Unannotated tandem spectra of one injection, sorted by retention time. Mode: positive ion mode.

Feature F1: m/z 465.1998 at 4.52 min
465.200 : 100; 156.077 : 94; 110.072 : 54; 344.172 : 21; 420.285 : 15; 422.301 : 9; 343.166 : 8; 448.340 : 8; 463.256 : 7; 150.059 : 6; 345.178 : 5; 133.034 : 5; 112.086 : 5; 157.080 : 5; 448.278 : 4; 147.115 : 4; 107.085 : 4; 125.095 : 4; 450.177 : 4; 151.063 : 4; 111.080 : 3; 423.162 : 3; 285.162 : 3; 212.082 : 3; 463.184 : 3; 339.102 : 3; 116.071 : 3; 211.138 : 3

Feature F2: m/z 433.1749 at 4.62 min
433.173 : 100; 385.183 : 10; 145.097 : 7; 130.048 : 7; 277.103 : 7; 84.081 : 7; 180.101 : 6; 431.207 : 6; 387.206 : 6; 107.084 : 6; 110.072 : 6; 121.100 : 6; 431.324 : 6; 171.083 : 5; 298.114 : 5

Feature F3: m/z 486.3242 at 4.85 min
486.321 : 100; 484.287 : 14; 159.118 : 12; 147.114 : 12; 161.131 : 11; 211.148 : 10; 185.133 : 9; 145.101 : 9; 173.134 : 9; 191.141 : 9; 199.149 : 9; 157.102 : 8; 201.128 : 8; 171.116 : 8; 187.147 : 8; 469.311 : 7; 121.101 : 7; 156.078 : 7; 428.844 : 7; 162.108 : 7; 187.113 : 6; 201.162 : 6; 468.309 : 6; 119.087 : 6; 135.080 : 6; 177.164 : 6; 135.116 : 6; 446.870 : 6

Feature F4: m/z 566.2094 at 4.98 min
445.226 : 100; 543.193 : 63; 427.215 : 38; 525.185 : 37; 446.230 : 26; 544.197 : 18; 463.238 : 15; 409.205 : 14; 526.184 : 11; 428.218 : 11; 563.358 : 7; 507.173 : 6; 527.185 : 5; 545.190 : 5; 447.230 : 5; 561.204 : 5; 464.245 : 4; 429.230 : 3; 410.208 : 3; 564.339 : 3; 371.258 : 2; 411.226 : 2

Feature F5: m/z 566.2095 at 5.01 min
445.228 : 100; 543.193 : 63; 427.217 : 39; 446.229 : 37; 525.182 : 32; 544.199 : 22; 563.354 : 20; 564.360 : 19; 409.210 : 16; 463.240 : 13; 428.219 : 11; 526.191 : 11; 563.314 : 10; 447.235 : 10; 527.200 : 8; 545.204 : 7; 507.178 : 7; 429.227 : 7; 464.235 : 7; 525.284 : 7; 564.315 : 6; 561.197 : 6; 527.297 : 5; 411.221 : 5; 541.183 : 4; 443.204 : 4; 550.314 : 4; 564.407 : 4

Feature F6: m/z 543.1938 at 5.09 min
527.198 : 100; 447.240 : 44; 429.232 : 36; 411.221 : 33; 445.225 : 28; 355.264 : 28; 509.189 : 23; 409.184 : 18; 543.194 : 16; 528.204 : 14; 427.210 : 13; 465.253 : 12; 541.314 : 11; 412.227 : 11; 393.213 : 10; 443.196 : 8; 428.219 : 8; 448.246 : 8; 491.182 : 8; 446.235 : 8; 413.226 : 7; 525.180 : 7; 529.207 : 6; 463.241 : 6; 430.230 : 5; 356.262 : 5; 526.184 : 5; 407.180 : 5

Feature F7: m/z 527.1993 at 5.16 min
411.221 : 100; 429.232 : 80; 447.242 : 74; 527.199 : 70; 355.263 : 43; 393.211 : 30; 412.225 : 24; 509.188 : 22; 430.235 : 21; 465.252 : 21; 448.245 : 19; 491.176 : 15; 356.266 : 12; 394.213 : 10; 415.243 : 8; 510.195 : 8; 413.264 : 6; 525.307 : 4; 466.259 : 4; 413.226 : 4; 159.118 : 4; 449.247 : 4; 492.180 : 3; 431.239 : 3; 199.148 : 3; 427.212 : 3; 357.267 : 3; 213.163 : 3

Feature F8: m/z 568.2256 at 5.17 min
527.199 : 100; 447.243 : 44; 545.210 : 41; 429.232 : 38; 411.221 : 35; 528.203 : 27; 509.188 : 20; 465.253 : 13; 393.210 : 11; 546.212 : 11; 412.226 : 10; 448.245 : 10; 491.178 : 10; 430.237 : 9; 529.199 : 9; 355.264 : 6; 510.190 : 6; 547.212 : 4; 466.256 : 3; 394.213 : 3; 492.184 : 2; 543.196 : 2

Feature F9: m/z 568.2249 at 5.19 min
527.199 : 100; 447.242 : 42; 545.210 : 39; 429.231 : 39; 411.221 : 39; 528.202 : 26; 509.189 : 22; 465.252 : 14; 393.211 : 13; 448.245 : 12; 546.213 : 12; 412.224 : 11; 430.236 : 11; 491.180 : 11; 529.201 : 8; 510.192 : 7; 355.264 : 7; 445.226 : 4; 466.253 : 4; 547.213 : 4; 543.192 : 4; 394.215 : 3; 413.224 : 2; 511.187 : 2; 492.184 : 2; 565.370 : 2; 427.215 : 2

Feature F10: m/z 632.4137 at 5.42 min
355.263 : 100; 373.274 : 44; 465.250 : 37; 447.240 : 32; 632.415 : 24; 356.266 : 24; 511.205 : 21; 606.303 : 18; 466.255 : 17; 429.232 : 17; 213.965 : 16; 413.231 : 15; 481.251 : 15; 159.118 : 13; 136.922 : 12; 154.931 : 10; 493.190 : 10; 463.235 : 9; 337.251 : 9; 374.279 : 9; 448.247 : 9; 177.950 : 9; 195.959 : 9; 411.223 : 9; 445.232 : 8; 172.943 : 8; 431.248 : 8; 430.226 : 8

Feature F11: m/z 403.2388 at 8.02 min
373.191 : 100; 188.105 : 91; 228.138 : 65; 403.239 : 63; 174.091 : 47; 202.122 : 45; 388.214 : 41; 374.195 : 29; 213.114 : 27; 173.082 : 23; 387.209 : 23; 345.158 : 18; 347.174 : 18; 216.138 : 17; 198.092 : 16; 187.099 : 16; 189.110 : 15; 359.175 : 15; 333.159 : 15; 214.121 : 12; 176.108 : 12; 229.144 : 10; 203.125 : 9; 332.149 : 9; 148.076 : 8; 360.180 : 8; 266.155 : 8; 389.217 : 7

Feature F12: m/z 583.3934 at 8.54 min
583.393 : 100; 558.027 : 9; 580.880 : 8; 581.360 : 6; 580.358 : 5

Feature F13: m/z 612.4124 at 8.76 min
612.416 : 100; 611.408 : 4

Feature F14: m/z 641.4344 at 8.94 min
641.438 : 100; 117.090 : 5; 233.171 : 3; 175.132 : 3

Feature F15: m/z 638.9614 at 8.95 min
117.093 : 100; 300.881 : 54; 175.135 : 51

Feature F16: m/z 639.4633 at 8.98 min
322.867 : 100

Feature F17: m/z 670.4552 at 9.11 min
670.458 : 100; 175.130 : 5; 233.177 : 5

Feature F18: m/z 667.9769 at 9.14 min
117.092 : 100; 175.132 : 62

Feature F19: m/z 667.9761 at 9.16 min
117.090 : 100; 175.135 : 96

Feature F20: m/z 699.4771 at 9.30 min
699.479 : 100; 117.092 : 7

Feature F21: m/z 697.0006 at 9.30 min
117.092 : 100; 175.134 : 50

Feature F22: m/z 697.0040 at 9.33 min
117.092 : 100; 175.133 : 59; 694.460 : 29; 233.174 : 24

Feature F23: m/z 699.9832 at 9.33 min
699.981 : 100; 226.952 : 6; 117.093 : 6; 429.275 : 5; 175.132 : 4; 233.176 : 4; 634.151 : 4

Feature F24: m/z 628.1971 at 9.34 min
355.071 : 100; 223.063 : 62; 299.062 : 48; 356.071 : 31; 285.010 : 30; 371.102 : 24; 225.044 : 23; 359.028 : 23; 357.068 : 19; 224.063 : 14; 281.053 : 13; 300.062 : 13; 429.087 : 10; 372.104 : 8; 341.019 : 8; 301.060 : 7; 266.999 : 7; 286.012 : 6; 73.049 : 6; 360.029 : 6; 373.090 : 6; 297.082 : 6; 226.046 : 6; 287.008 : 5; 167.052 : 5; 361.027 : 5; 149.045 : 5; 282.051 : 5

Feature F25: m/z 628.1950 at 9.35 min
355.069 : 100; 223.063 : 60; 299.062 : 57; 285.009 : 45; 356.071 : 36; 225.043 : 24; 359.029 : 23; 371.101 : 22; 357.069 : 20; 281.051 : 15; 300.062 : 13; 266.998 : 11; 224.063 : 9; 73.049 : 9; 286.009 : 9; 429.091 : 9; 301.059 : 9; 372.103 : 8; 360.031 : 7; 341.017 : 6; 287.007 : 6; 149.045 : 6; 373.085 : 6; 297.082 : 6; 91.058 : 6; 167.055 : 6; 226.042 : 5; 361.024 : 5

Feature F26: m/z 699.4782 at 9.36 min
699.479 : 100; 175.134 : 7; 117.092 : 4

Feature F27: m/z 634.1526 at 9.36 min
634.151 : 100; 357.067 : 28; 358.071 : 26; 224.064 : 20; 223.062 : 19; 225.060 : 16; 359.069 : 16; 356.070 : 16; 286.016 : 13; 360.031 : 11; 287.003 : 10; 288.001 : 10; 355.069 : 9; 300.061 : 9; 226.065 : 9; 301.065 : 9; 302.061 : 8; 299.072 : 7; 362.030 : 7; 373.103 : 7

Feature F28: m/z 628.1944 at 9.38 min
355.069 : 100; 223.064 : 64; 299.061 : 58; 285.010 : 37; 356.071 : 30; 359.029 : 28; 371.101 : 26; 225.044 : 23; 357.069 : 22; 300.062 : 15; 224.065 : 12; 281.052 : 11; 286.011 : 11; 167.056 : 11; 266.998 : 8; 372.106 : 7; 360.031 : 7; 287.005 : 7; 301.061 : 7; 373.079 : 6; 429.089 : 6; 73.047 : 6; 341.019 : 6; 91.058 : 5; 149.046 : 5; 303.018 : 5; 342.021 : 4; 147.065 : 4

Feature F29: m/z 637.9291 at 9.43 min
87.044 : 100; 635.145 : 57; 203.128 : 33; 636.159 : 25; 184.886 : 24; 390.855 : 23

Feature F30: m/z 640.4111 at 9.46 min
640.410 : 100; 87.045 : 18; 203.132 : 7; 460.813 : 5; 617.402 : 5; 417.244 : 5; 617.910 : 4

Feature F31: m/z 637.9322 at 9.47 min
635.150 : 100; 87.044 : 69; 617.911 : 34; 636.151 : 27; 158.960 : 25; 617.400 : 23

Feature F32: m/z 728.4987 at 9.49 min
728.500 : 100; 117.093 : 7; 175.132 : 5; 447.289 : 4

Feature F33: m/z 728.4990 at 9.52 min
728.500 : 100; 117.091 : 8; 679.460 : 4; 447.306 : 2; 331.203 : 2

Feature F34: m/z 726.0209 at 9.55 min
117.090 : 100; 175.132 : 86; 233.180 : 66; 291.213 : 59; 186.123 : 42; 505.331 : 42

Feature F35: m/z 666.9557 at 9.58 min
87.044 : 100; 646.945 : 21; 664.447 : 21

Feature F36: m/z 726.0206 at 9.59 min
117.092 : 100; 99.081 : 75; 175.134 : 70; 233.176 : 52

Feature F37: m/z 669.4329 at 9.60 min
669.432 : 100; 87.043 : 10; 646.432 : 5; 646.926 : 5; 359.202 : 3

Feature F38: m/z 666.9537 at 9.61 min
87.045 : 100; 646.427 : 30; 203.129 : 28; 145.089 : 24; 319.216 : 24

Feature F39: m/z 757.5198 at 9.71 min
757.520 : 100; 117.091 : 9; 175.133 : 7; 233.176 : 5; 389.255 : 3; 291.221 : 3; 215.143 : 3; 186.127 : 2

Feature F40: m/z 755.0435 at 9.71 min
175.133 : 100; 117.092 : 84; 233.180 : 68; 186.125 : 60

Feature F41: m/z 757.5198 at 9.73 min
757.521 : 100; 117.091 : 6; 175.132 : 6; 233.172 : 3; 234.180 : 3; 186.123 : 3; 291.219 : 3; 679.442 : 2; 389.252 : 2

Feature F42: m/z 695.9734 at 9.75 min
87.045 : 100; 675.449 : 83; 261.173 : 38; 240.920 : 31

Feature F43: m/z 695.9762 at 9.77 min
87.045 : 100; 675.953 : 29; 675.451 : 26; 203.128 : 25

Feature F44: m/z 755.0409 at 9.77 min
117.091 : 100; 233.173 : 76; 175.133 : 55; 118.094 : 35; 115.076 : 33

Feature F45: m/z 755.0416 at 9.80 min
117.092 : 100; 175.130 : 41; 313.201 : 35; 115.075 : 33; 233.174 : 28; 389.247 : 28

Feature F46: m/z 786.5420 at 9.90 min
786.541 : 100; 117.093 : 8; 233.173 : 5; 175.136 : 5; 186.124 : 4; 115.078 : 3; 291.218 : 3; 429.287 : 2

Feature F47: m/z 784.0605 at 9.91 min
175.132 : 100; 117.090 : 78; 115.076 : 77; 389.251 : 47; 186.124 : 45; 781.516 : 37

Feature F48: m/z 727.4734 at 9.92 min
727.474 : 100; 87.045 : 14; 725.150 : 4; 203.128 : 4; 200.120 : 3; 724.823 : 3; 725.828 : 3; 417.248 : 3; 725.482 : 3; 158.965 : 2

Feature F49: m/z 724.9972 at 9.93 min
87.046 : 100; 203.128 : 31; 145.085 : 11

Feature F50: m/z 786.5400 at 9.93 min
786.542 : 100; 175.134 : 8; 117.091 : 8; 505.336 : 3; 186.122 : 3; 81.033 : 2; 87.046 : 2; 215.147 : 2; 273.194 : 2

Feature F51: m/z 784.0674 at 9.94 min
186.124 : 100; 175.133 : 89; 117.091 : 77; 233.177 : 66; 115.078 : 35; 215.145 : 34

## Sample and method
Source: Mus musculus
MS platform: maXis
Preparation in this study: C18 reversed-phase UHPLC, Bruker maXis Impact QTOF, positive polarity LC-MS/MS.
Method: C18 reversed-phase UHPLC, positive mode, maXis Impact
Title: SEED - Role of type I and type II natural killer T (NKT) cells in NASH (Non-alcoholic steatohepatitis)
